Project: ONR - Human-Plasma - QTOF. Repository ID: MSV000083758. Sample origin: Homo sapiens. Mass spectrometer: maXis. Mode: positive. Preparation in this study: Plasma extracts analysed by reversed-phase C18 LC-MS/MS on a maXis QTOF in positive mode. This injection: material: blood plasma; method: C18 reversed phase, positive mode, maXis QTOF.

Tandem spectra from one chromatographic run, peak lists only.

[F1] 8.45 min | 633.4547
Strong: 633.455
Weak: 520.272 519.262 237.112

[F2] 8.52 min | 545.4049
Strong: 545.402
Weak: 80.948

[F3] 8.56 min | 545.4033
Strong: 545.402
Weak: 345.241 298.346 197.077 80.946

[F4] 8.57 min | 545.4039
Strong: 545.402
Weak: 80.948

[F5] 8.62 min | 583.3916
Strong: 583.393
Weak: 311.292

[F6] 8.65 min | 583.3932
Strong: 583.393
Weak: 581.375 558.031 389.255 251.120 193.089

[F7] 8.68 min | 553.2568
Strong: 553.255 551.633 550.629
Weak: 550.525 419.188 298.344 140.903

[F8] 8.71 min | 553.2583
Strong: 553.256 551.633 550.629
Weak: 551.335 419.188 311.295 298.350 80.948

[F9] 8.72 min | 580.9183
Strong: 578.658 267.265

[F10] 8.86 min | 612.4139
Strong: 612.413
Weak: 610.350 609.359 389.249 284.268 283.267 256.237 137.059

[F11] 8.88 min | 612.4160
Strong: 612.415
Weak: 610.576 610.342 609.346 563.389 505.336 447.300 407.205 367.172 347.183 339.140 311.306 283.263 283.123 279.157 263.161 223.096 221.117 137.059 123.040

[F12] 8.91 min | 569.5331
Strong: 569.534
Medium: 551.523 317.250
Weak: 567.628 567.346 567.310 566.622 553.523 552.531 535.341 332.298 331.304 318.255 313.293 311.305 299.241 295.113 293.137 291.124 283.117 267.121 251.125 211.094 197.078 193.086 181.083 169.048 140.067 137.055 123.041 121.065 117.072 117.037 113.077 99.061 77.005

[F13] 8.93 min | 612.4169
Strong: 612.414
Weak: 610.343 609.338 447.294 389.252 331.205 311.294 283.265 251.093 237.112 209.078 207.103 197.082 181.083 163.073 137.060 123.041 117.092 113.057

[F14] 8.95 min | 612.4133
Strong: 612.414
Weak: 610.577 610.353 609.341 505.350 389.253 311.292 308.149 283.264 255.232 123.081 123.038 80.949

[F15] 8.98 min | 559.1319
Strong: 559.132
Weak: 357.071 356.070 355.066 301.057 299.055 287.008 285.010 283.050 281.051 227.040 226.052 225.060 223.063 197.073 80.947

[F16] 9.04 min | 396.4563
Strong: 396.457
Medium: 284.331
Weak: 282.315 256.301 254.290 189.004 184.890 181.085 164.922 156.171

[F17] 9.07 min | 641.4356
Strong: 641.436
Medium: 283.265
Weak: 639.609 391.301 312.298 311.297 171.014 80.948

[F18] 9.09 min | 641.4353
Strong: 641.435
Weak: 639.612 639.406 639.381 638.611 311.292 284.267 283.264 281.139 196.861 184.891

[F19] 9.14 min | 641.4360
Strong: 641.435
Weak: 638.615 505.337 312.303 311.292 283.262 237.115 209.082 186.124 184.890 137.061

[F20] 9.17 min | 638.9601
Strong: 637.396 311.296 284.267 283.263 123.040 80.949

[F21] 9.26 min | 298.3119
Strong: 298.312
Medium: 102.092
Weak: 282.279 186.222 116.111

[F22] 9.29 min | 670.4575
Strong: 670.456
Weak: 505.340 385.238 312.294 311.296 283.262 192.113

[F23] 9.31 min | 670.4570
Strong: 670.458
Weak: 668.632 447.288 312.293 311.295 283.263 123.042

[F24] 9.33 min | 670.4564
Strong: 670.457
Weak: 668.629 448.307 447.300 312.303 311.294 283.265 253.106 153.093 123.041 117.091

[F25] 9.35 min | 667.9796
Strong: 311.295
Medium: 563.387 447.299 389.247 312.299 311.252 184.889

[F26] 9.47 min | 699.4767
Strong: 699.477
Weak: 197.082 181.083

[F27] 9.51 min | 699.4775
Strong: 699.476
Weak: 697.359 377.184 369.190 355.174 349.163 329.161 311.297 295.121 279.123 267.123 253.111 251.123 237.119 211.096 209.079 207.102 197.075 191.069 123.040

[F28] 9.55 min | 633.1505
Strong: 633.150
Medium: 357.068
Weak: 631.480 431.093 374.101 373.099 371.101 362.021 361.025 359.067 358.068 356.070 355.069 341.019 311.296 311.142 302.055 301.060 300.062 299.061 298.082 287.007 286.010 285.010 283.047 282.049 281.050 268.992 267.002 227.041 226.043 225.062 224.066 223.062 149.044 73.044

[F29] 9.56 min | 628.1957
Strong: 356.072 355.070 299.063 285.010 223.065
Medium: 429.091 372.102 371.099 359.028 357.069 341.016 281.052 266.999 225.042 224.065
Weak: 625.032 445.121 430.089 373.091 360.028 358.070 339.046 301.063 300.060 297.083 287.008 286.009 268.980 267.998 227.039 226.045 207.033 167.056 149.044 91.057 73.048

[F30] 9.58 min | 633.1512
Strong: 633.150
Medium: 357.067 355.070
Weak: 631.490 431.085 373.098 372.101 361.025 360.026 359.063 359.031 358.066 356.072 343.020 341.019 329.163 302.069 301.057 300.062 299.062 287.011 285.011 283.050 268.997 267.999 266.999 227.040 226.040 225.064 224.066 223.063 197.075 80.949

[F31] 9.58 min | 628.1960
Strong: 356.070 355.072 299.063 285.010 223.064
Medium: 625.038 429.091 371.102 359.029 357.068 341.016 286.009 281.049 266.998 225.042 224.065
Weak: 625.328 373.099 361.029 360.026 358.066 342.014 301.057 300.808 300.064 297.084 283.047 268.997 267.996 242.849 208.029 207.031 169.047 149.047 109.067 73.048

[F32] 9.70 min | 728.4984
Strong: 728.498
Weak: 725.430 685.438

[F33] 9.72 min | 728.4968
Strong: 728.497
Weak: 686.441 447.302 323.181 271.114 211.092 184.888

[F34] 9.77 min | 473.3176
Strong: 361.192 305.132
Medium: 417.256 362.198 306.133 249.069
Weak: 418.257 363.200 307.135 250.073 197.079 184.886 80.949

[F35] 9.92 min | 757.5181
Strong: 757.516
Weak: 546.639 284.812 165.092

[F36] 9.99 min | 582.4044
Strong: 582.403
Weak: 579.680 283.266 242.849 207.103 179.069 137.055 123.043 101.060

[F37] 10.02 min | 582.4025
Strong: 582.403
Weak: 579.666 579.332 209.079 184.891 132.987 121.102 80.948

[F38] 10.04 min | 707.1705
Strong: 707.170
Weak: 447.109 432.090 431.085 374.105 373.105 372.097 371.103 361.026 360.031 359.065 359.029 358.067 357.068 356.073 355.070 343.014 342.023 341.016 301.057 300.065 299.064 297.084 287.006 286.010 285.004 283.051 281.051 268.996 267.000 225.064 225.044 224.064 223.063 184.885 73.048

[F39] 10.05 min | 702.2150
Strong: 371.101 359.028 356.071 355.070 299.061 223.063
Medium: 430.093 429.088 372.102 360.027 357.069 341.019 285.010 281.050 267.000 225.041 224.066
Weak: 446.120 445.119 431.082 415.043 373.096 361.026 358.073 342.015 301.062 300.064 297.082 287.007 286.010 282.050 268.998 207.032 167.059 149.044 73.047

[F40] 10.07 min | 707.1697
Strong: 707.170
Weak: 705.490 447.119 431.089 373.096 372.104 362.026 361.031 359.030 358.068 357.068 356.071 355.072 343.019 342.022 341.020 301.057 300.060 299.066 298.083 287.006 286.010 285.012 283.051 281.054 268.996 267.002 227.044 226.049 225.046 224.064 223.061 209.077 168.058 147.066 73.046
